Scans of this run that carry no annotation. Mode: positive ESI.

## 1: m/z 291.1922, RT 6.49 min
83.0819, 5
91.0546, 8
105.0717, 9
107.0506, 6
125.0929, 9
145.0473, 8
152.9977, 6
171.1131, 7
175.0101, 14
213.0577, 9
222.9341, 6
228.9368, 13
237.9064, 7
247.1638, 11
253.8912, 11
275.1028, 6
291.1942, 100

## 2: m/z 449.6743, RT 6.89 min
84.0495, 5
130.0468, 63
153.0696, 6
177.0285, 12
243.0418, 5
252.1126, 8
276.2171, 8
282.1133, 12
312.1116, 5
322.9495, 6
338.1281, 6
347.6685, 6
385.1569, 5
386.1557, 6
389.1660, 6
393.1348, 5
403.6550, 6
403.9839, 6
412.1610, 5
417.2067, 6
418.1640, 6
419.6613, 11
420.1719, 9
421.1595, 6
436.1694, 5
441.1638, 17
441.6549, 10
441.6891, 6
442.1647, 5
449.6731, 100

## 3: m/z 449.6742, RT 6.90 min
76.0203, 2
76.0380, 4
84.0435, 8
130.0478, 15
193.0935, 2
205.1248, 2
221.0991, 2
237.0723, 3
243.0441, 7
282.1078, 2
303.1152, 2
370.4396, 3
385.1478, 3
388.1734, 2
395.9790, 2
402.1822, 3
412.1554, 6
413.1688, 2
418.0139, 2
418.1757, 4
419.6978, 2
428.1190, 2
431.1888, 2
434.1617, 3
435.2699, 2
440.2412, 3
440.6714, 2
441.1622, 12
449.6736, 100

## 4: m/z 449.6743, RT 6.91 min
84.0265, 4
84.0424, 24
121.1091, 4
130.0456, 38
131.0493, 3
177.0298, 9
222.1084, 4
238.0986, 4
243.0374, 7
244.0468, 4
245.0534, 4
245.1231, 4
252.0247, 4
252.0951, 5
253.0914, 5
257.0732, 6
265.1029, 4
274.1354, 3
282.1038, 5
283.1083, 4
369.1348, 3
382.1430, 4
385.1492, 5
412.1650, 12
412.6584, 10
419.6723, 5
433.6635, 4
437.2040, 4
438.2036, 4
441.1637, 6
441.6564, 11
447.3542, 4
449.6757, 100

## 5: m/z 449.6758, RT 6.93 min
76.0361, 5
85.0302, 4
130.0511, 25
177.0542, 3
211.0737, 4
243.1147, 6
276.8222, 4
289.0506, 5
334.9750, 3
341.4023, 4
359.9509, 5
369.1596, 3
374.1192, 4
385.0836, 3
385.1874, 3
393.1852, 4
402.1774, 4
404.0941, 3
406.1708, 5
409.1527, 6
412.1547, 9
412.6530, 4
415.4306, 4
419.1491, 4
420.6719, 7
421.1992, 4
427.8705, 4
433.2877, 3
436.5309, 4
440.6650, 5
440.7410, 4
445.2140, 3
449.6740, 100

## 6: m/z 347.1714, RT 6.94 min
109.0990, 7
131.0002, 5
149.0067, 7
156.0368, 25
211.0565, 5
237.0511, 8
261.0240, 4
264.9546, 5
268.8479, 7
293.0508, 5
298.9346, 4
313.2718, 8
321.1729, 4
338.1671, 6
338.6627, 13
345.1173, 6
347.1725, 100

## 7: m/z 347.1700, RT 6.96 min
149.0093, 13
156.0347, 22
171.0934, 10
190.0077, 9
191.0377, 17
202.0807, 5
213.7767, 7
228.0544, 7
232.9712, 7
233.0389, 9
236.9613, 10
250.0535, 11
253.1926, 8
261.0976, 5
293.0502, 6
302.0158, 9
313.8363, 8
314.2725, 11
316.9913, 10
347.1744, 100

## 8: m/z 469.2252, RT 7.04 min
145.0295, 15
145.0583, 16
159.0014, 16
167.0418, 11
199.8680, 16
252.0868, 12
264.0989, 11
269.0896, 11
275.0344, 14
277.2159, 11
281.0988, 15
282.1755, 12
299.1050, 23
304.8746, 13
305.9664, 12
310.2364, 11
326.6732, 13
331.1186, 30
333.1924, 12
342.1652, 12
351.1494, 12
361.6579, 12
369.1048, 15
403.6568, 13
406.8313, 20
411.1685, 11
412.4270, 14
429.0035, 12
449.6727, 12
460.2176, 100
460.2604, 12
460.7232, 96
461.2203, 49
462.7209, 14
467.0285, 11
469.2239, 81

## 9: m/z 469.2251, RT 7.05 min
158.9891, 9
203.0735, 11
221.0937, 13
223.0927, 13
229.0723, 16
241.0411, 13
241.0912, 9
245.0370, 9
282.1039, 11
283.2039, 9
299.1080, 19
313.0347, 11
315.1184, 10
330.8473, 9
331.1213, 19
333.1651, 12
351.7123, 19
357.1628, 10
357.2207, 9
367.0941, 13
403.0847, 9
407.1592, 18
408.8325, 10
416.5124, 11
427.2000, 9
427.6985, 13
431.6676, 10
436.8377, 13
439.2343, 16
439.7427, 11
447.2202, 9
448.2296, 10
460.2235, 100
460.7324, 35
462.2126, 14
469.2293, 76

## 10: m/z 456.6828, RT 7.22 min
76.0268, 8
84.0424, 31
98.9618, 10
127.0347, 8
130.0464, 43
142.0108, 10
149.0510, 11
201.0007, 13
204.0757, 9
223.0773, 8
235.0663, 8
239.1021, 10
243.0420, 24
244.0383, 9
252.0929, 14
253.0890, 13
258.1181, 10
273.0883, 12
274.1082, 8
311.1072, 8
313.1594, 8
380.8468, 8
392.6680, 12
393.1629, 8
396.1413, 8
417.2064, 8
419.1693, 19
426.1604, 8
431.2122, 12
433.6684, 12
434.2460, 8
448.6624, 8
453.3755, 8
456.6791, 100

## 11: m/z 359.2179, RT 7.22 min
163.9294, 9
185.0232, 11
217.1407, 9
247.2424, 8
252.0581, 7
276.2002, 5
280.1954, 6
323.8370, 9
326.8574, 13
359.2220, 100

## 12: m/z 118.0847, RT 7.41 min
76.9350, 7
96.5111, 10
118.0830, 100

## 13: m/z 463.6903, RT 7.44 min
76.0361, 8
99.9855, 7
117.0655, 7
130.0448, 14
133.0993, 9
164.1487, 7
170.9661, 9
196.0306, 8
211.0161, 8
223.1140, 8
230.1250, 8
234.0652, 8
252.0978, 8
253.0947, 10
272.9173, 8
273.9615, 7
297.0863, 8
319.1659, 7
325.1533, 7
325.2574, 7
335.2655, 8
339.3253, 9
344.1560, 10
369.6521, 11
396.1590, 8
397.7990, 8
399.6660, 8
420.1438, 8
422.1848, 7
426.6707, 16
433.6783, 7
440.4915, 8
448.1777, 19
455.6803, 12
461.2049, 9
463.6945, 100

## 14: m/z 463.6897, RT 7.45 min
76.0344, 20
84.0425, 42
102.0574, 15
130.0461, 68
131.0242, 13
147.0961, 19
149.1288, 11
157.0116, 16
177.0309, 25
221.0993, 12
234.2184, 12
237.0199, 11
245.0849, 13
259.1155, 13
274.0966, 17
281.1497, 13
285.0987, 13
296.1290, 20
309.1212, 13
335.2554, 14
336.3001, 17
340.9025, 16
343.9043, 13
383.1487, 15
383.6705, 15
400.1587, 12
418.1566, 14
426.1714, 17
426.6805, 18
427.1670, 13
432.6992, 18
433.2829, 13
447.6777, 13
448.1704, 13
455.6861, 12
463.6923, 100

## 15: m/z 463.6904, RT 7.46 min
76.0367, 13
110.0389, 10
128.0595, 8
129.0634, 8
130.0486, 9
142.9966, 21
163.0313, 10
164.1509, 16
177.0319, 14
269.9542, 8
273.1270, 14
281.1370, 9
289.0670, 12
294.9706, 8
299.0760, 9
307.0894, 10
335.2546, 14
346.8744, 8
357.2842, 9
371.2390, 9
383.1446, 9
393.0088, 10
410.6649, 12
411.1534, 11
416.1690, 10
426.1802, 18
431.2209, 14
432.1705, 10
432.6715, 10
436.1970, 16
439.1674, 8
443.0514, 8
456.2582, 13
458.1909, 9
459.3055, 8
463.6900, 100

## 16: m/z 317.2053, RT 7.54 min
98.9712, 12
113.0578, 10
140.9953, 7
147.0370, 6
149.0552, 9
150.1267, 11
156.0947, 12
157.0868, 13
158.0238, 18
158.9144, 12
159.0771, 9
170.9946, 10
172.9647, 11
173.0042, 13
179.1309, 10
190.9572, 9
191.9852, 11
195.0244, 7
197.0121, 18
207.1357, 12
232.0798, 11
256.2405, 12
259.0006, 8
259.1732, 12
268.9614, 12
273.1009, 13
275.2011, 10
297.1194, 6
302.8701, 10
317.2076, 100

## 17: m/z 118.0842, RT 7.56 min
94.9458, 16
98.9752, 6
111.9795, 5
113.9831, 8
114.0203, 16
118.0843, 100

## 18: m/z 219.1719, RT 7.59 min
98.9713, 8
105.0304, 6
135.9230, 4
137.0886, 7
141.1228, 6
147.0607, 10
159.9710, 8
178.9384, 7
179.1035, 10
188.1167, 7
189.1214, 7
191.0191, 5
195.0064, 8
195.0381, 4
195.1081, 4
197.0072, 6
198.0961, 9
203.1304, 9
204.0059, 7
215.0280, 7
215.9391, 7
219.1741, 100

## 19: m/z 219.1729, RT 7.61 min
111.0785, 10
114.9511, 7
116.0296, 11
131.0849, 8
142.9988, 6
157.0279, 8
163.1097, 7
173.0834, 11
176.9205, 9
183.0793, 12
188.8881, 6
190.9486, 9
192.9651, 16
194.9103, 6
203.1548, 7
206.9059, 8
214.0360, 11
217.1024, 6
219.1712, 100

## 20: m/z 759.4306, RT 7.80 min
145.1021, 8
184.8860, 9
207.1290, 6
214.9352, 9
219.0941, 7
223.0617, 7
255.1204, 6
317.2175, 12
321.1363, 7
331.0904, 10
331.1157, 6
336.2414, 7
339.9657, 9
409.7080, 7
409.9394, 6
417.0540, 7
425.9084, 5
457.9826, 9
465.1634, 12
465.2066, 16
465.5005, 6
498.2602, 17
535.2886, 22
539.2385, 6
550.2831, 12
566.8926, 8
621.3492, 6
638.2208, 7
648.3009, 6
716.8757, 7
724.3808, 5
744.6767, 11
755.0838, 8
756.4128, 11
757.3465, 6
759.4306, 100

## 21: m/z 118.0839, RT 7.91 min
105.5348, 13
118.0838, 100

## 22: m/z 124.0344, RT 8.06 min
82.9268, 13
116.9697, 28
124.0313, 100

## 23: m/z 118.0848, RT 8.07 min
98.0129, 11
104.0161, 17
113.0333, 7
118.0846, 100

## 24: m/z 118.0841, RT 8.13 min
117.9545, 16
118.0842, 100

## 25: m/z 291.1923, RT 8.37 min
97.0927, 7
107.0788, 10
119.0831, 7
126.0963, 7
130.0739, 6
147.0822, 9
185.0147, 6
202.0606, 9
237.0267, 15
247.1632, 9
248.8970, 8
268.9516, 8
291.1925, 100

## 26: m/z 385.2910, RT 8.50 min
257.0683, 6
269.1031, 7
327.2078, 5
383.2752, 5
383.3479, 5
385.2921, 100

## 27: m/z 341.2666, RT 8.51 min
184.8886, 5
187.0257, 5
210.8504, 10
274.8801, 11
317.9954, 7
331.1844, 14
339.0577, 6
341.2634, 100

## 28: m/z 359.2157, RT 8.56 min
93.0682, 11
117.9886, 12
146.9882, 11
207.0063, 9
267.1546, 11
315.8844, 8
316.1664, 9
334.8910, 6
359.2124, 100

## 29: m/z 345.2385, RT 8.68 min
163.0797, 7
198.8591, 5
203.1350, 5
208.0615, 5
217.0042, 9
304.8976, 5
312.3615, 11
317.2905, 6
322.8408, 7
345.2408, 100

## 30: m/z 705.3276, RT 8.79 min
226.1235, 4
250.1484, 5
251.0992, 4
329.2464, 4
368.1281, 4
374.1479, 5
383.6631, 5
391.2420, 5
404.1629, 5
416.1516, 6
417.2131, 6
418.1876, 5
419.1839, 5
434.2401, 4
446.1773, 5
446.2336, 6
447.2211, 13
448.2229, 16
458.1683, 4
466.2400, 4
475.2093, 34
476.2108, 12
490.2201, 5
521.2147, 5
535.2296, 27
536.2350, 4
548.2357, 4
549.2372, 7
580.2584, 4
593.2230, 6
608.2640, 100
608.4651, 6
609.2648, 33
610.2675, 16
611.2631, 4
662.2020, 4

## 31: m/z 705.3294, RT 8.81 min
164.8879, 2
212.0920, 3
225.1338, 2
251.1430, 4
269.1230, 2
303.1228, 2
312.9062, 3
324.1526, 2
340.1100, 4
356.1327, 2
404.0892, 2
410.1437, 2
415.2054, 2
433.1958, 3
434.1949, 2
447.2223, 3
466.2177, 2
475.2072, 9
476.2084, 4
504.2076, 5
504.2554, 3
518.5605, 2
521.2468, 4
535.2352, 12
536.2228, 4
549.2600, 2
607.2632, 6
608.2000, 6
608.2625, 100
609.2612, 32
610.2410, 3
610.2783, 9
611.2638, 4
634.7484, 3
649.7759, 2
659.7583, 4

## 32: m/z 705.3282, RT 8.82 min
156.0975, 5
176.9925, 5
182.0885, 7
203.1373, 4
213.0186, 4
229.0154, 4
278.2168, 5
311.0963, 4
365.0759, 4
391.1642, 5
398.1478, 4
405.2022, 4
408.1453, 4
411.1419, 5
418.1851, 7
431.2177, 4
445.1562, 5
446.0986, 4
446.1608, 5
474.7049, 5
475.1904, 10
506.2236, 4
507.2311, 4
534.2711, 4
535.2307, 8
536.2559, 5
565.2917, 5
607.2513, 19
608.2584, 100
609.1216, 4
609.2656, 24
610.2707, 10
682.0353, 5
689.2559, 5
701.4412, 11
702.4722, 4

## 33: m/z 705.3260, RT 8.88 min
133.1017, 2
170.0845, 2
223.0950, 2
225.0998, 2
235.1138, 2
237.1373, 2
291.1637, 2
298.0919, 2
314.1262, 2
317.1740, 2
417.1776, 2
427.1548, 2
432.1985, 2
433.2037, 2
446.4282, 2
447.2172, 7
457.1907, 2
475.2079, 15
476.2158, 3
477.2585, 2
492.2077, 3
503.2036, 4
518.2224, 2
533.2137, 2
535.2391, 6
536.2269, 4
548.2498, 3
549.2388, 3
550.2367, 2
593.2483, 2
608.2621, 100
608.3892, 2
609.2623, 33
610.2673, 7
611.2623, 2
703.4554, 3

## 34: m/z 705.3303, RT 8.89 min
157.0162, 3
193.1520, 3
226.0861, 3
238.1329, 4
250.1353, 4
323.1082, 4
343.1522, 5
355.0559, 4
383.1254, 8
389.1795, 3
431.1698, 3
444.1654, 3
447.2121, 5
448.2204, 7
458.2238, 5
459.2126, 6
475.2159, 22
476.2165, 4
492.2142, 3
503.2126, 6
504.2082, 3
533.2139, 4
535.2347, 15
535.2936, 4
536.2519, 6
549.2487, 7
552.2514, 4
589.2332, 3
607.2591, 11
608.1876, 3
608.2625, 100
608.9360, 3
609.2651, 35
633.1993, 4
701.4611, 5
705.3240, 4

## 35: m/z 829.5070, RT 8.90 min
149.1298, 11
163.0645, 7
229.1053, 6
247.1289, 6
254.0960, 8
259.2154, 11
267.0879, 11
272.0833, 8
278.2134, 7
278.9792, 12
324.1413, 8
334.2556, 8
341.1913, 8
341.2985, 8
371.1642, 8
388.8976, 10
414.9947, 6
441.1882, 8
464.9446, 6
493.7996, 6
517.3809, 8
535.2908, 17
536.2943, 8
543.1602, 8
684.7856, 11
700.4313, 6
732.6023, 7
734.8156, 6
737.2021, 5
791.8522, 8
807.0091, 4
827.9680, 4
829.5084, 100

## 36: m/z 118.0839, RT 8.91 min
76.9336, 15
91.0520, 8
94.9427, 9
118.0831, 100

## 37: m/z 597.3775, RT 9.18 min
160.1104, 6
169.0048, 7
199.0588, 8
247.1146, 8
280.9586, 6
281.8545, 6
317.1705, 5
317.2078, 10
352.2575, 3
373.2236, 9
434.8769, 4
438.3134, 6
477.3813, 13
583.3350, 6
595.2508, 4
595.3403, 10
597.3812, 100

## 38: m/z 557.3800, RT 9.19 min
79.0518, 27
97.0622, 8
109.0992, 8
119.0797, 10
123.0769, 8
155.0820, 9
161.1307, 14
181.1023, 15
192.1348, 8
259.1729, 10
259.2055, 43
270.2245, 10
279.1638, 8
281.1718, 27
282.1589, 11
285.2399, 8
287.1813, 8
333.2372, 37
334.2384, 10
391.2937, 9
394.2811, 8
430.1924, 8
439.6632, 9
440.1587, 11
449.3342, 11
452.7870, 8
465.3230, 12
485.3421, 8
501.3502, 13
513.3427, 9
539.3741, 100
540.3683, 14
551.2777, 13
553.2661, 19
555.2556, 10
557.3759, 91

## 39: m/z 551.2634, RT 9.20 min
109.0982, 7
115.9640, 6
188.9358, 5
233.1850, 6
239.1428, 5
277.9026, 5
326.1169, 5
340.1425, 4
362.1442, 9
395.2141, 6
404.1913, 5
407.1800, 9
408.1902, 5
430.2107, 7
431.1858, 5
431.2182, 5
433.1764, 8
433.2033, 7
433.2628, 6
435.2026, 7
447.2088, 5
460.2190, 8
461.2018, 6
463.2048, 5
490.1988, 7
493.2204, 5
494.2378, 6
507.2015, 7
521.2449, 6
530.5377, 5
533.1835, 6
533.2457, 18
534.2692, 16
538.5037, 6
549.2076, 6
551.2635, 100

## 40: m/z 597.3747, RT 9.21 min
109.0989, 5
207.1355, 4
216.9394, 9
228.8389, 4
303.1642, 12
317.2087, 11
327.1364, 3
333.2122, 5
347.2585, 7
373.2309, 5
397.1647, 4
413.8381, 5
420.3366, 6
477.3325, 4
515.8933, 4
570.2161, 3
578.5256, 8
591.6702, 3
597.3680, 100

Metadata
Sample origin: Citrus sinensis
Mass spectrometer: maXis 4G
Preparation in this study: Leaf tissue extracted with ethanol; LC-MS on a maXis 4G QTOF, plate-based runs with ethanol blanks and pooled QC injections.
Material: leaf
Extract: ethanol
Strain: Valencia orange
Dataset: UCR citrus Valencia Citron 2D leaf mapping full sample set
